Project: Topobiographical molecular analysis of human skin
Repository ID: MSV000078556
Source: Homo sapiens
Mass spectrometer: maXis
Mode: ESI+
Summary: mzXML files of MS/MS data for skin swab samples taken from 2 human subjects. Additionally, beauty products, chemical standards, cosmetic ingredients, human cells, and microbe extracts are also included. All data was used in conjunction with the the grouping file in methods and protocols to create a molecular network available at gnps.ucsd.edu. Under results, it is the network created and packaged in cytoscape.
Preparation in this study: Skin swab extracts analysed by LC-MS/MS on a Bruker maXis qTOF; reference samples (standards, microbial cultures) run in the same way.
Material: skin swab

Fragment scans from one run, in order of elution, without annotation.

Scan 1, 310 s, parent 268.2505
(126.0568;54) / (127.1148;61) / (135.0789;49) / (151.1117;49) / (160.0482;61) / (169.0508;100) / (170.0674;63) / (175.1503;56) / (177.0261;46) / (178.0566;49) / (188.8155;49) / (201.1090;46) / (202.0547;49) / (208.1076;68) / (209.1845;51) / (214.0781;49) / (215.1441;46) / (227.1287;51) / (236.0752;59) / (242.0416;59) / (245.0912;44) / (249.1735;46) / (251.0506;59)

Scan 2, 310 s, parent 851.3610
(111.0874;4) / (119.0834;10) / (130.0659;4) / (165.0594;4) / (282.1426;6) / (289.1822;4) / (322.0679;4) / (340.7896;4) / (370.2442;5) / (379.2152;4) / (381.1108;4) / (415.2101;16) / (416.2094;13) / (417.2028;6) / (417.2299;7) / (432.2336;9) / (433.2292;4) / (434.2561;6) / (434.6871;4) / (437.1894;100) / (438.1969;43) / (439.1840;4) / (443.1759;5) / (448.1306;5) / (453.1691;5) / (454.1892;4) / (801.4899;4)

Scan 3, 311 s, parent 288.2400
(95.0838;5) / (106.0846;100) / (107.0891;7) / (227.1987;50) / (228.2013;17) / (270.2404;11)

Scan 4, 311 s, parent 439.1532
(105.0692;36) / (109.0973;42) / (112.1208;47) / (115.9485;38) / (128.0760;58) / (128.9979;38) / (133.0830;53) / (147.1157;51) / (161.9983;43) / (168.9931;38) / (173.9945;42) / (194.9818;51) / (200.9991;36) / (201.1047;36) / (214.0287;38) / (234.0785;38) / (236.0941;43) / (247.1565;40) / (267.1491;43) / (275.1929;43) / (277.1754;36) / (305.1797;38) / (345.0972;42) / (347.1241;43) / (384.1793;42) / (411.6915;47) / (436.6956;40) / (437.1919;100)

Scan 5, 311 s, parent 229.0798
(107.0429;43) / (109.0952;39) / (111.0455;63) / (115.0064;43) / (124.0359;59) / (127.0072;44) / (129.0205;46) / (130.9790;39) / (140.0079;41) / (141.0199;59) / (147.0313;83) / (159.0562;57) / (163.0679;43) / (165.0159;46) / (167.0023;78) / (178.0433;44) / (179.0008;41) / (188.0486;50) / (192.0419;41) / (203.0204;65) / (210.1552;50) / (210.9740;48) / (212.1596;41) / (218.9930;43) / (220.0847;100) / (221.0544;44) / (227.0688;96) / (227.1281;57)

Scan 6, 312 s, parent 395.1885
(101.0568;6) / (105.0321;28) / (106.0317;6) / (111.0419;5) / (123.0414;7) / (177.0887;100) / (178.0934;11) / (183.0972;4) / (201.1099;16) / (202.1121;4) / (273.1706;11) / (274.1693;5) / (337.0999;5) / (377.1952;15) / (378.1943;6) / (379.2035;5)

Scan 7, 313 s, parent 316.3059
(80.9442;10) / (105.0331;64) / (105.0733;9) / (106.0333;16) / (106.0845;9) / (121.0303;13) / (129.0522;9) / (137.1317;11) / (139.0005;16) / (143.0900;9) / (149.0579;100) / (150.0618;9) / (151.0611;15) / (165.0670;11) / (177.0889;20) / (185.0129;11) / (199.0631;23) / (206.0962;11) / (215.0138;11) / (226.0850;36) / (227.0837;11) / (228.0829;10) / (239.0906;10) / (257.0729;16) / (275.0761;15) / (276.0742;14) / (279.2295;10) / (288.1013;10)

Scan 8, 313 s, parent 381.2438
(105.0298;42) / (106.0824;32) / (111.0426;31) / (112.0450;34) / (123.0790;39) / (167.1451;36) / (171.0853;32) / (177.0897;54) / (178.0907;58) / (178.1601;51) / (179.0927;39) / (183.1006;36) / (205.1867;32) / (226.0872;39) / (239.1306;41) / (265.1803;34) / (274.1254;36) / (291.2110;32) / (317.2479;39) / (343.2126;54) / (345.1638;34) / (364.2807;59) / (366.2269;42) / (378.1950;90) / (379.0711;29) / (379.2040;100)

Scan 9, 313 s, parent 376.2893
(105.0318;43) / (111.0426;6) / (121.0989;5) / (123.0410;5) / (135.1146;9) / (151.0960;8) / (153.1275;4) / (177.0891;100) / (178.0921;10) / (183.0996;8) / (191.1798;4) / (195.1014;4) / (201.1090;11) / (255.1559;10)

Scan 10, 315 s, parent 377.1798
(105.0313;46) / (111.0424;14) / (135.1141;8) / (151.0959;4) / (177.0892;100) / (178.0919;7) / (183.0992;9) / (191.1783;7) / (195.0988;6) / (201.1117;12) / (255.1550;6)

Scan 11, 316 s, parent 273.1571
(101.0568;15) / (102.0628;5) / (110.1006;6) / (111.0418;100) / (112.0453;11) / (113.0469;4) / (113.0617;5) / (129.0528;85) / (137.0968;6) / (139.1111;7) / (145.1212;5) / (147.0589;6) / (183.0985;35) / (201.1107;95) / (201.1938;5) / (202.1153;11) / (257.0719;4) / (268.8124;5) / (271.2234;5) / (271.2839;5)

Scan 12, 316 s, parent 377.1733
(97.0972;15) / (105.0330;48) / (105.0672;28) / (109.1016;19) / (111.0427;27) / (121.0988;27) / (123.1116;16) / (135.1141;70) / (149.0221;17) / (157.1212;100) / (158.1249;17) / (163.0787;16) / (177.0877;94) / (178.0899;16) / (191.1749;49) / (192.1793;26) / (199.9239;16) / (209.1944;17) / (217.1523;15) / (226.0823;34) / (243.1751;17) / (251.1831;19) / (253.2098;18) / (255.1581;19) / (274.1749;15) / (281.7054;15) / (357.2204;35) / (370.1755;16)

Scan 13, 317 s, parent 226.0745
(95.0841;32) / (96.9934;25) / (105.0322;100) / (105.9330;23) / (106.9545;26) / (109.0994;23) / (111.0434;23) / (123.0079;31) / (123.0768;27) / (129.0205;24) / (141.0214;24) / (142.9699;24) / (160.9942;27) / (163.1086;23) / (163.9629;24) / (167.0002;30) / (169.1199;24) / (173.1250;23) / (179.0502;25) / (193.1567;25) / (201.0781;26) / (201.0978;33) / (203.0207;24) / (204.9647;35) / (211.0983;27) / (217.0774;86) / (217.1669;24) / (218.0938;25)

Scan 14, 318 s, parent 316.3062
(105.0321;20) / (106.0840;9) / (149.0578;100) / (150.0603;15) / (177.0884;16) / (178.0905;7) / (226.0817;9) / (255.2303;12) / (275.0755;5)

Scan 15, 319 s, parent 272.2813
(113.0617;9) / (121.0647;11) / (123.0393;12) / (123.0779;9) / (128.0805;10) / (141.0888;9) / (148.1181;10) / (160.1136;9) / (171.0307;9) / (176.9679;10) / (177.0922;10) / (199.0589;12) / (201.1089;10) / (237.1779;13) / (255.1879;10) / (257.2491;8) / (267.0809;9) / (268.0598;10) / (270.2811;20) / (270.3131;100)

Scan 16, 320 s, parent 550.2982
(101.0569;12) / (111.0422;20) / (115.0735;70) / (129.0547;9) / (183.0994;4) / (201.1084;25) / (273.1689;64) / (274.1698;10) / (286.1206;4) / (315.1788;100) / (316.1801;25) / (317.1758;4) / (333.1903;5) / (337.1074;7) / (401.2157;63) / (402.2160;21) / (461.2304;10) / (473.2696;30) / (474.2720;18) / (509.9749;4) / (515.2814;39) / (516.2881;13) / (533.2934;33) / (534.2943;13) / (547.3375;5) / (548.3593;6)

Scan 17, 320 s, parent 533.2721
(111.0430;10) / (115.0736;43) / (129.0512;5) / (201.1112;10) / (273.1675;61) / (274.1665;16) / (315.1769;100) / (316.1803;19) / (337.0982;10) / (401.2154;50) / (402.2118;14) / (443.2274;4) / (473.2718;16) / (474.2726;7) / (515.2838;18) / (516.2857;5)

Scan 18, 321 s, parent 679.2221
(337.1028;66) / (338.1051;13) / (365.1343;100) / (366.1356;36) / (367.1406;7)

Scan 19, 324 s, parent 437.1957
(96.9973;40) / (105.0304;72) / (117.0622;33) / (122.0798;54) / (135.9839;40) / (149.0632;56) / (150.9870;42) / (155.0424;40) / (215.0245;39) / (245.1539;35) / (281.1348;37) / (282.0957;37) / (284.1564;35) / (287.1874;39) / (294.8900;40) / (309.0505;42) / (310.0229;37) / (314.1654;49) / (334.0834;39) / (399.0700;44) / (399.1697;51) / (413.2095;35) / (419.3468;35) / (422.1812;39) / (434.0612;39) / (434.1753;100) / (435.1824;65) / (435.3463;46)

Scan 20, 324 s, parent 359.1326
(105.0317;48) / (106.0343;6) / (149.0576;100) / (150.0630;8) / (163.0739;64) / (164.0761;5)

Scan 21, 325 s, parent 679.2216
(337.1021;46) / (338.1062;9) / (365.1335;100) / (366.1363;26) / (367.1412;4)

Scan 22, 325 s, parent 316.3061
(105.0316;25) / (149.0579;100) / (150.0615;12)

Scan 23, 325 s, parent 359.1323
(105.0315;26) / (106.0359;6) / (149.0581;16) / (163.0732;100) / (164.0773;9)

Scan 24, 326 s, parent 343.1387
(105.0317;37) / (106.0368;8) / (149.0576;4) / (163.0734;100) / (164.0760;23) / (209.0811;4)

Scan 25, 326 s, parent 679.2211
(337.1026;55) / (338.1053;11) / (365.1331;100) / (366.1378;33) / (367.1392;5) / (368.1459;5)

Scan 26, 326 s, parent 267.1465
(105.0320;36) / (149.0582;100) / (150.0605;13)

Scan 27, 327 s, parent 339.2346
(163.0722;5) / (337.1031;100) / (337.2334;5)

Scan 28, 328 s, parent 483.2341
(105.0305;46) / (112.9877;24) / (141.1134;26) / (149.0557;24) / (197.1282;27) / (209.1501;24) / (211.1705;24) / (221.1136;37) / (255.0864;25) / (257.2375;25) / (263.1253;60) / (273.1681;100) / (287.1203;25) / (289.1080;24) / (290.1323;27) / (295.1839;26) / (326.1592;26) / (328.1442;28) / (340.2284;25) / (347.1613;25) / (348.1363;24) / (385.2089;24) / (447.3025;29) / (480.1628;24) / (480.2935;25) / (481.2029;58) / (481.2364;34) / (481.2714;24)

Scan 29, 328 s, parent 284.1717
(105.0318;30) / (149.0583;100) / (150.0610;20)

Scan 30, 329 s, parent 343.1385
(101.0594;14) / (105.0321;43) / (111.0390;8) / (128.0818;39) / (129.0533;14) / (163.0736;100) / (164.0763;25) / (167.1477;4) / (201.1087;23) / (228.1331;9) / (228.1881;6) / (255.1181;4) / (271.2233;4) / (273.1670;18) / (311.1548;4)
